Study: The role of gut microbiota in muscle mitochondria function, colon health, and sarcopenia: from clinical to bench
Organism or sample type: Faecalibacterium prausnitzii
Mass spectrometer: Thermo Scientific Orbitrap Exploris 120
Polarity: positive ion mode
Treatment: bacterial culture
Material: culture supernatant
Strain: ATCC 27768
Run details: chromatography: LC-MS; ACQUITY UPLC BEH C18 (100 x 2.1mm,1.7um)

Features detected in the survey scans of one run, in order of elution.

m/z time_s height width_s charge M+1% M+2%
541.0 187 3.0e6 3 1 22 -
824.8 187 2.9e6 3 1 18 -
877.8 187 2.8e6 3 - - -
345.0 187 2.7e6 4 - - -
738.9 187 2.6e6 2 - - -
838.4 187 2.4e6 10 1 45 11
914.4 187 2.1e6 3 1 43 -
879.8 187 2.0e6 3 - - -
922.8 187 1.6e6 3 1 29 -
975.8 187 1.6e6 3 - - -
640.9 187 1.3e6 2 - - -
130.1 187 1.3e6 3 - - -
977.8 187 1.1e6 3 - - -
543.0 187 1.1e6 2 - - -
1018.7 187 9.8e5 3 1 41 -
836.9 187 9.3e5 3 - - -
1012.3 187 8.1e5 2 1 51 -
1020.7 187 8.0e5 3 - - -
427.9 187 8.0e5 3 - - -
919.8 187 7.1e5 2 - - -
569.1 187 7.0e5 7 - - -
934.9 187 6.9e5 2 - - -
924.7 187 5.6e5 3 - - -
140.9 187 4.3e5 5 - - -
247.9 187 3.9e5 3 - - -
768.7 187 3.8e5 3 - - -
414.9 187 3.8e5 4 - - -
772.3 187 3.8e5 3 1 74 -
1017.7 187 3.3e5 4 - - -
1060.7 187 3.2e5 3 - - -
362.9 187 2.9e5 5 - - -
800.8 187 2.9e5 4 - - -
752.9 187 2.6e5 5 - - -
84.9 187 2.6e5 4 - - -
70.1 187 1.8e6 5 - - -
213.0 187 5.1e5 5 - - -
423.1 188 7.8e5 7 - - -
352.1 188 2.7e5 7 - - -
232.1 189 2.5e6 3 - - -
234.0 189 1.7e6 3 - - -
